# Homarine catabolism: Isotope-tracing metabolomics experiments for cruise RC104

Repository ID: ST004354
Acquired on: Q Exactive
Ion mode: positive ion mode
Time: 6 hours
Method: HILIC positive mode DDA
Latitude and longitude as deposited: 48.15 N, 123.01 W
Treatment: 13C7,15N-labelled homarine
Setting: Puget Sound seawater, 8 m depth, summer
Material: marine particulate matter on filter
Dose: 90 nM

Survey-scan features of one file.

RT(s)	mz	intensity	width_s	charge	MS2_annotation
146	284.1703	1.0e6	7	1	C11H26NO7+
146	132.1020	9.0e5	18	1	C6H14NO2+
146	267.1438	3.5e5	7	1	C11H23O7+
146	249.1332	1.3e5	7	-	C11H21O6+
146	110.0604	1.3e5	24	1
146	99.0445	9.1e4	7	-
146	372.2492	8.0e4	7	-
146	312.2015	7.7e4	5	-
148	174.1125	9.9e4	34	1	C8H16NO3+
149	257.1131	1.4e5	26	1	C11H17N2O5+
155	128.9536	2.3e5	183	-
159	111.0556	7.9e4	29	-
164	96.0449	3.4e5	29	1
164	260.1128	2.1e5	31	1	C11H18NO6+
164	139.0866	8.6e4	31	-
171	123.0555	2.9e5	32	1
177	118.0865	1.9e5	31	1
180	217.1070	2.9e5	37	-	C10H17O5+
180	97.0401	2.0e5	31	1
215	217.1070	7.4e4	19	-	C10H17O5+
224	150.1125	4.7e5	44	-
236	116.0709	9.3e4	26	1
249	121.0398	9.7e5	25	1
249	139.0502	7.5e5	28	1	C6H7N2O2+
249	93.0452	8.4e4	37	1
270	124.0394	3.2e5	27	1
283	214.0645	2.5e5	37	1
283	115.0868	1.9e5	28	1
283	137.0685	7.2e4	28	-
298	268.1039	4.6e5	37	1	C10H14N5O4+
301	141.1134	7.6e4	26	1
308	137.0588	1.4e5	13	-
309	136.0618	2.3e6	29	1	C5H6N5+
312	137.0588	1.5e5	15	-
320	182.0812	2.0e5	35	1	C9H12NO3+
331	114.0665	1.7e5	25	1
342	107.9672	1.7e5	80	-
344	100.0761	1.1e5	7	-
347	62.0608	9.6e4	33	-
349	154.0532	2.3e5	10	-
349	100.0761	9.9e4	11	-
354	199.1111	8.5e4	27	-
364	174.0220	1.9e5	25	-	C6H8NO3S+
364	190.1017	1.6e5	33	-
367	64.0165	1.3e5	43	-
367	203.1253	7.4e4	23	-
369	146.0754	4.3e7	26	1
369	138.0549	3.8e7	26	1
369	145.0783	6.5e6	26	-
369	144.0689	2.6e6	26	-
369	144.0751	1.7e6	26	-
369	94.0656	3.2e5	26	1
369	143.0718	2.7e5	25	-
369	196.1081	2.1e5	25	-
369	139.0520	1.6e5	14	-
369	125.0743	8.4e4	21	-
370	145.0722	1.1e7	26	-
370	143.0655	9.4e5	25	-
370	204.1287	2.6e5	23	-
370	100.0794	8.2e4	23	-
370	141.0736	8.0e4	23	-
371	101.0827	3.0e5	26	-
371	142.0621	2.8e5	26	-
371	141.0587	8.2e4	20	-
372	148.0796	1.8e5	26	-
372	100.0761	1.1e5	30	-
381	61.0404	4.7e5	17	1
386	194.0846	9.6e4	13	-
391	130.1592	8.5e4	111	-
394	90.0919	1.2e5	26	1
406	166.0863	7.0e5	24	1	C9H12NO2+
407	120.0810	4.7e5	24	1
411	174.1365	7.3e4	21	1
413	188.0918	1.3e5	21	1	C8H14NO4+
413	118.1229	1.0e5	22	1
416	155.0815	8.4e4	23	-	C7H11N2O2+
418	137.0458	1.0e6	23	1
418	162.0761	7.4e4	30	1
420	182.1039	1.4e5	20	1
427	99.0557	2.2e5	18	1
428	146.0755	4.3e5	6	-
428	138.0550	3.6e5	6	-
428	145.0721	1.0e5	6	-
433	144.1019	1.4e6	21	1
433	212.1394	3.1e5	21	1
433	168.1496	9.0e4	21	1
438	132.1020	8.7e5	32	1	C6H14NO2+
438	144.9822	3.6e5	209	-
441	127.0728	2.0e6	20	1
442	285.1443	5.7e6	25	1	C13H21N2O5+
442	76.0763	5.2e6	20	1
442	184.0639	1.8e5	21	1	C5H14NO4S+
445	283.1288	7.9e4	24	-
447	128.9536	3.2e5	132	-
447	144.9275	8.1e4	145	-
449	157.0972	1.9e6	20	1
449	112.0509	4.5e5	38	1
454	118.0654	4.1e5	4	-
456	152.0706	2.7e5	19	1
458	106.0866	2.5e5	24	1
